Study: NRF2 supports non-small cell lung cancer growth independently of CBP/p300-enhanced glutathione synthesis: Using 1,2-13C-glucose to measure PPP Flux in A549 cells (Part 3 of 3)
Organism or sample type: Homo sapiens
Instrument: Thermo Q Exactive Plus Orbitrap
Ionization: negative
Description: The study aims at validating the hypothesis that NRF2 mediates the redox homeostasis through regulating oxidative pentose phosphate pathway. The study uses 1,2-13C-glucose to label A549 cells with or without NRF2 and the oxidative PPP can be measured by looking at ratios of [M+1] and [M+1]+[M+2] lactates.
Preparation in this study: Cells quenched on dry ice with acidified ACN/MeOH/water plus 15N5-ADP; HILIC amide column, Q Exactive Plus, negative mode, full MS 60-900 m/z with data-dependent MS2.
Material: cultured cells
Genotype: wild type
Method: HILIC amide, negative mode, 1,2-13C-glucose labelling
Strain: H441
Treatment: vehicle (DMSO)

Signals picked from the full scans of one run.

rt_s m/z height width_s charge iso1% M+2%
266 223.011 8.1e5 3 - - -
266 512.071 7.7e5 3 - - -
266 387.060 5.7e5 2 - - -
266 304.852 1.3e6 7 - - -
266 594.075 3.7e5 2 - - -
267 222.912 7.5e5 10 - - -
267 70.450 4.4e5 4 - - -
267 784.030 3.8e5 3 - - -
267 111.019 3.6e5 2 - - -
267 102.055 1.2e6 3 - - -
267 168.988 4.0e5 4 - - -
267 468.701 6.9e5 7 - - -
267 144.024 5.5e5 4 - - -
267 386.781 1.2e6 6 - - -
268 223.008 1.1e6 6 - - -
268 539.022 9.8e5 6 - - -
268 454.997 5.0e5 2 - - -
268 119.034 3.7e5 6 - - -
268 380.106 2.6e6 2 1 23 -
268 544.112 1.0e6 2 - - -
269 223.031 7.9e5 5 - - -
269 462.109 2.1e6 2 1 20 -
269 626.114 9.1e5 1 - - -
269 284.087 5.6e5 2 - - -
269 548.111 9.1e5 2 - - -
269 630.114 7.1e5 2 - - -
270 644.130 3.9e6 2 1 26 10
270 726.133 2.5e6 2 1 25 -
270 305.009 1.8e6 24 - - -
270 808.136 1.1e6 2 - - -
270 179.037 5.9e5 8 - - -
270 302.101 2.1e6 2 - - -
270 384.104 1.4e6 2 - - -
270 391.072 1.3e6 3 - - -
270 466.107 1.2e6 2 - - -
270 79.450 9.0e5 3 - - -
270 78.958 3.2e5 2 - - -
270 246.042 6.5e5 3 - - -
270 127.047 6.0e5 9 - - -
270 712.117 4.7e5 1 - - -
270 145.061 4.4e6 3 - - -
270 637.081 4.2e5 3 - - -
270 551.452 4.1e5 7 - - -
270 288.008 4.1e5 2 - - -
271 309.068 1.5e6 2 - - -
271 119.016 1.2e6 6 - - -
271 473.074 9.7e5 3 - - -
271 621.025 4.6e5 4 - - -
271 359.999 4.0e5 3 - - -
271 179.055 4.2e5 4 - - -
271 234.999 4.1e5 3 - - -
271 387.273 1.0e6 7 - - -
271 195.050 9.5e5 3 - - -
271 76.256 8.3e5 26 - - -
272 305.042 1.8e6 11 - - -
272 197.057 1.5e6 4 - - -
272 73.028 6.6e5 6 - - -
272 370.011 4.7e5 6 - - -
272 79.450 9.9e5 3 - - -
272 555.078 7.7e5 3 - - -
272 223.128 7.6e5 8 - - -
272 469.359 6.4e5 7 - - -
272 649.010 5.2e5 3 - - -
272 305.196 1.2e6 7 - - -
272 61.338 7.1e5 4 - - -
272 223.011 5.5e5 2 - - -
272 799.048 4.9e5 2 - - -
272 386.986 4.4e5 1 - - -
272 68.781 4.4e5 5 - - -
272 223.009 9.8e5 9 - - -
272 142.074 3.4e5 6 - - -
273 141.026 1.3e6 2 - - -
273 131.045 4.4e6 1 - - -
273 268.042 1.3e6 4 - - -
273 104.034 4.0e6 3 - - -
273 225.024 1.9e6 21 - - -
273 172.022 5.9e5 2 - - -
273 70.450 4.6e5 3 - - -
273 141.023 4.9e6 1 - - -
273 295.052 2.2e6 4 - - -
274 377.056 1.9e6 3 - - -
274 113.035 9.8e5 4 - - -
274 363.040 3.3e5 2 - - -
274 624.065 2.1e6 3 1 33 -
274 459.059 1.7e6 3 - - -
274 134.046 1.5e6 6 - - -
274 760.057 1.2e6 3 - - -
274 706.068 1.0e6 3 - - -
274 664.038 7.4e5 3 - - -
274 446.043 7.4e5 2 - - -
274 78.958 6.3e5 3 - - -
274 116.071 5.4e5 3 - - -
274 788.071 3.5e5 2 - - -
274 542.061 3.6e6 3 - - -
274 678.054 3.5e6 3 1 22 15
274 500.032 1.7e6 3 - - -
274 199.033 7.6e5 2 - - -
274 598.055 7.3e5 2 - - -
274 380.062 4.5e5 2 - - -
274 66.229 3.3e5 2 - - -
274 128.034 4.5e6 1 1 11 18
274 99.005 8.7e5 16 - - -
274 114.019 3.7e5 3 - - -
275 418.028 2.0e6 2 - - -
275 282.036 1.3e6 2 - - -
275 364.039 5.7e5 3 - - -
275 528.046 5.4e5 2 - - -
275 272.089 5.0e5 3 - - -
275 304.053 4.1e5 1 - - -
275 238.022 3.4e5 1 - - -
275 236.015 3.1e6 2 - - -
275 623.063 2.3e6 2 - - -
275 359.045 2.1e6 2 - - -
275 519.076 2.0e6 1 - - -
275 441.048 1.9e6 2 - - -
275 337.063 1.6e6 2 - - -
275 582.035 9.8e5 3 - - -
275 687.058 9.0e5 2 - - -
275 492.065 9.0e5 3 - - -
275 254.044 5.0e5 1 - - -
275 525.058 4.5e5 2 - - -
275 64.228 4.3e5 2 - - -
275 317.088 3.9e5 1 - - -
275 707.071 3.9e5 1 - - -
275 400.035 3.7e5 2 - - -
275 102.055 4.8e6 2 - - -
275 318.018 2.9e6 2 1 14 15
275 400.022 2.4e6 2 - - -
275 541.060 2.3e6 3 - - -
275 396.046 2.2e6 2 - - -
275 482.025 1.9e6 3 1 19 -
275 523.051 1.8e6 2 - - -
275 605.055 1.6e6 2 - - -
275 597.054 1.6e6 3 - - -
275 315.081 1.4e6 2 - - -
275 497.094 1.3e6 2 - - -
275 543.065 1.0e6 2 - - -
275 705.066 7.4e5 3 - - -
275 361.052 7.0e5 1 - - -
275 82.002 6.9e5 3 - - -
275 646.031 6.7e5 3 - - -
275 379.059 6.5e5 2 - - -
275 607.060 5.9e5 1 - - -
275 824.053 4.6e5 2 - - -
275 660.047 4.6e6 3 1 27 16
275 742.051 1.8e6 3 1 33 28
275 149.055 1.3e6 2 - - -
275 150.058 9.6e5 2 - - -
275 103.058 8.5e5 2 - - -
275 387.060 4.9e5 2 - - -
275 443.055 4.5e5 1 - - -
275 181.009 3.9e5 4 - - -
275 98.024 3.7e5 2 - - -
276 158.911 4.8e5 2 - - -
276 283.264 3.6e5 2 - - -
276 564.028 1.5e6 3 - - -
276 320.997 4.8e5 2 - - -
276 304.850 1.0e6 7 - - -
276 387.006 9.4e5 5 - - -
276 386.780 8.7e5 7 - - -
276 222.912 6.4e5 10 - - -
276 141.025 1.6e6 9 - - -
276 620.024 1.4e6 4 - - -
276 605.005 7.7e5 5 - - -
277 79.450 7.5e5 2 - - -
277 308.031 4.6e5 4 - - -
277 554.040 5.1e5 2 - - -
277 111.019 3.6e5 3 - - -
277 387.276 8.6e5 5 - - -
277 879.045 5.9e5 4 - - -
277 156.990 3.6e5 2 - - -
277 656.998 3.4e5 3 - - -
278 125.023 1.7e6 2 - - -
278 305.198 1.0e6 6 - - -
278 127.047 5.5e5 4 - - -
278 469.361 4.2e5 5 - - -
278 551.455 3.8e5 2 - - -
278 68.781 3.1e5 3 - - -
278 159.029 7.2e5 2 - - -
278 101.023 6.4e5 3 - - -
278 87.008 2.9e6 3 - - -
278 222.062 2.8e6 2 - - -
278 140.960 2.2e6 2 - - -
278 99.008 1.2e6 3 - - -
278 223.129 7.1e5 6 - - -
278 370.011 3.2e5 3 - - -
278 797.043 3.8e6 4 - - -
278 701.024 3.5e6 4 - - -
278 635.041 1.8e6 5 - - -
278 168.989 8.0e5 3 - - -
278 215.032 4.9e5 1 - - -
278 82.002 4.8e5 1 - - -
278 212.979 4.7e5 2 - - -
278 129.018 3.1e5 2 - - -
279 79.450 8.6e5 2 - - -
279 621.025 3.7e5 3 - - -
279 132.029 3.8e6 4 - - -
279 236.015 2.6e6 2 - - -
279 482.024 1.1e6 2 - - -
279 117.018 7.1e5 3 - - -
279 359.120 5.9e5 2 - - -
279 290.999 5.6e5 3 - - -
279 61.338 5.1e5 3 - - -
279 468.699 4.9e5 10 - - -
279 141.028 1.3e6 11 - - -
279 82.002 9.0e5 2 - - -
279 126.954 5.2e5 3 - - -
279 403.000 7.3e5 3 - - -
280 632.953 3.0e6 2 - - -
280 550.949 1.8e6 1 - - -
280 673.954 1.3e6 1 - - -
280 692.974 1.2e6 1 - - -
280 596.955 1.2e6 2 - - -
280 432.948 3.2e6 2 - - -
280 569.927 2.1e6 1 - - -
280 670.909 2.0e6 2 - - -
280 528.926 1.9e6 2 - - -
280 514.951 1.7e6 2 - - -
280 591.951 1.6e6 1 - - -
280 651.930 8.8e5 1 - - -
280 468.946 8.5e5 1 - - -
280 539.958 8.2e5 1 - - -
280 681.899 7.7e5 2 - - -
280 621.920 7.4e5 1 - - -
281 588.905 4.5e6 2 - - -
281 350.945 4.4e6 4 - - -
281 484.920 2.9e6 4 - - -
281 558.895 2.1e6 1 - - -
281 610.930 1.4e6 1 - - -
281 599.896 1.3e6 1 - - -
281 487.924 1.2e6 1 - - -
281 730.846 1.1e6 2 - - -
281 626.861 1.1e6 3 - - -
281 517.893 1.0e6 4 - - -
281 119.016 9.0e5 3 - - -
281 574.889 8.4e5 5 - - -
281 465.900 7.3e5 3 - - -
281 670.867 7.1e5 1 - - -
281 812.848 5.6e5 3 - - -
281 95.980 4.8e5 4 - - -
281 119.034 3.6e5 2 - - -
281 410.883 2.0e6 4 - - -
281 492.886 1.8e6 4 - - -
281 160.961 1.8e6 4 - - -
281 588.864 1.0e6 2 - - -
281 547.862 9.3e5 3 - - -
281 566.923 8.2e5 3 - - -
281 790.784 7.5e5 2 - - -
281 577.831 7.5e5 3 - - -
281 262.980 7.2e5 4 - - -
281 659.834 6.8e5 3 - - -
281 618.832 6.7e5 3 - - -
281 711.868 6.4e5 1 - - -
281 443.876 6.2e5 3 - - -
281 536.829 6.0e5 3 - - -
281 470.904 5.7e5 2 - - -
281 503.814 4.0e6 3 - - -
281 473.845 3.1e6 3 - - -
281 454.868 2.9e6 3 - - -
281 648.843 2.6e6 4 - - -
281 328.880 2.5e6 3 - - -
281 495.869 2.3e6 3 - - -
281 284.916 2.1e6 3 - - -
281 536.871 1.8e6 1 - - -
281 596.808 1.5e6 3 - - -
281 577.872 1.2e6 1 - - -
281 470.821 8.0e5 4 - - -
281 645.756 7.5e5 2 - - -
281 384.822 7.2e5 4 - - -
281 589.800 6.9e5 2 - - -
281 466.837 6.9e5 1 - - -
281 299.935 6.6e5 3 - - -
281 482.800 6.4e5 2 - - -
281 300.936 5.1e5 4 - - -
281 280.921 4.2e6 3 - - -
281 511.801 4.1e6 2 - - -
281 489.819 3.8e6 2 - - -
281 418.891 3.0e6 3 - - -
281 571.781 2.7e6 2 - - -
281 514.805 2.5e6 3 - - -
281 421.853 2.2e6 2 - - -
281 544.816 1.7e6 3 - - -
281 544.858 1.6e6 4 - - -
281 448.839 1.5e6 3 - - -
281 574.785 1.5e6 2 - - -
281 585.776 1.3e6 3 - - -
281 522.875 1.3e6 3 - - -
281 473.803 1.2e6 2 - - -
281 402.875 9.0e5 2 - - -
281 664.816 8.0e5 2 - - -
281 431.826 6.6e5 2 - - -
281 485.815 6.4e5 2 - - -
281 724.713 6.0e5 1 - - -
281 161.956 5.1e5 4 - - -
281 242.881 4.8e5 3 - - -
281 585.818 3.3e5 2 - - -
282 549.799 3.4e6 2 - - -
282 391.842 3.1e6 3 - - -
282 429.840 2.6e6 2 - - -
282 362.841 1.8e6 3 - - -
282 696.765 1.5e6 1 - - -
282 740.729 1.3e6 2 - - -
282 653.742 1.2e6 2 - - -
282 762.710 1.2e6 2 - - -
282 366.919 1.0e6 3 - - -
282 186.938 1.0e6 5 - - -
282 647.776 9.8e5 2 - - -
282 702.731 9.4e5 1 - - -
282 322.848 9.2e5 2 - - -
282 691.740 7.7e5 2 - - -
282 556.786 6.5e5 2 - - -
282 548.799 6.0e5 3 - - -
282 697.748 6.0e5 2 - - -
282 615.745 4.7e5 2 - - -
282 615.786 4.7e5 3 - - -
282 491.805 4.5e5 1 - - -
282 321.917 4.4e5 3 - - -
282 537.808 4.2e5 2 - - -
282 552.824 3.8e5 3 - - -
282 604.879 3.7e5 2 - - -
282 154.927 3.7e5 4 - - -
282 66.533 3.2e5 1 - - -
282 642.751 4.7e6 2 - - -
282 538.808 3.9e6 2 - - -
282 434.864 3.4e6 2 - - -
282 525.838 3.4e6 3 - - -
282 527.817 2.3e6 2 - - -
282 318.877 2.2e6 2 - - -
282 609.778 1.9e6 2 - - -
282 554.823 1.7e6 2 - - -
282 587.796 1.6e6 2 - - -
282 467.837 1.5e6 2 - - -
282 604.754 1.2e6 2 - - -
282 418.849 8.8e5 2 - - -
282 680.748 8.5e5 2 - - -
282 560.832 8.2e5 2 - - -
282 496.806 7.9e5 3 - - -
282 686.715 7.9e5 2 - - -
282 218.932 7.0e5 2 - - -
282 338.892 5.6e5 2 - - -
282 266.906 5.3e5 3 - - -
282 518.830 4.9e5 3 - - -
282 480.832 4.6e5 2 - - -
282 532.842 3.9e5 1 - - -
282 567.842 3.6e5 2 - - -
282 729.737 3.6e5 1 - - -
282 480.814 3.5e5 2 - - -
282 296.895 3.1e5 1 - - -
282 462.813 5.0e6 3 - - -
282 432.844 4.8e6 3 - - -
282 302.903 4.3e6 4 - - -
282 220.899 4.2e6 4 - - -
282 440.831 4.1e6 2 - - -
282 340.859 3.5e6 3 - - -
282 664.733 3.0e6 2 - - -
282 560.790 2.5e6 2 - - -
282 306.898 2.3e6 3 - - -
282 593.763 2.1e6 2 - - -
282 555.807 2.0e6 3 - - -
282 516.825 1.5e6 2 - - -
282 631.760 1.4e6 2 - - -
282 426.857 1.2e6 3 - - -
282 288.887 1.2e6 3 - - -
282 718.746 1.1e6 2 - - -
282 746.736 1.0e6 2 - - -
282 404.875 9.2e5 2 - - -
282 724.754 8.7e5 2 - - -
282 477.829 8.5e5 2 - - -
282 658.766 8.5e5 1 - - -
282 784.691 7.9e5 1 - - -
282 669.758 7.3e5 2 - - -
282 563.793 6.5e5 2 - - -
282 713.721 6.5e5 1 - - -
282 636.784 6.2e5 2 - - -
282 751.719 6.1e5 1 - - -
282 738.749 5.9e5 2 - - -
282 80.962 5.8e5 4 - - -
282 559.832 5.6e5 2 - - -
282 458.851 5.6e5 3 - - -
282 460.818 5.2e5 2 - - -
282 314.048 4.2e5 5 - - -
282 441.876 4.2e5 3 - - -
282 322.918 4.1e5 2 - - -
282 382.856 3.1e5 1 - - -
282 544.774 3.3e6 3 - - -
282 533.783 3.2e6 2 - - -
282 261.979 2.3e6 4 - - -
282 582.772 2.2e6 2 - - -
282 514.847 1.3e6 2 - - -
282 686.799 1.1e6 3 - - -
282 425.836 7.6e5 2 - - -
282 768.719 7.4e5 3 - - -
282 371.846 5.9e5 2 - - -
282 806.674 5.7e5 2 - - -
282 414.845 4.8e5 2 - - -
282 360.874 3.7e5 3 - - -
283 246.960 4.3e6 4 - - -
283 443.835 1.9e6 3 - - -
283 626.777 1.9e6 3 - - -
283 402.833 1.7e6 3 - - -
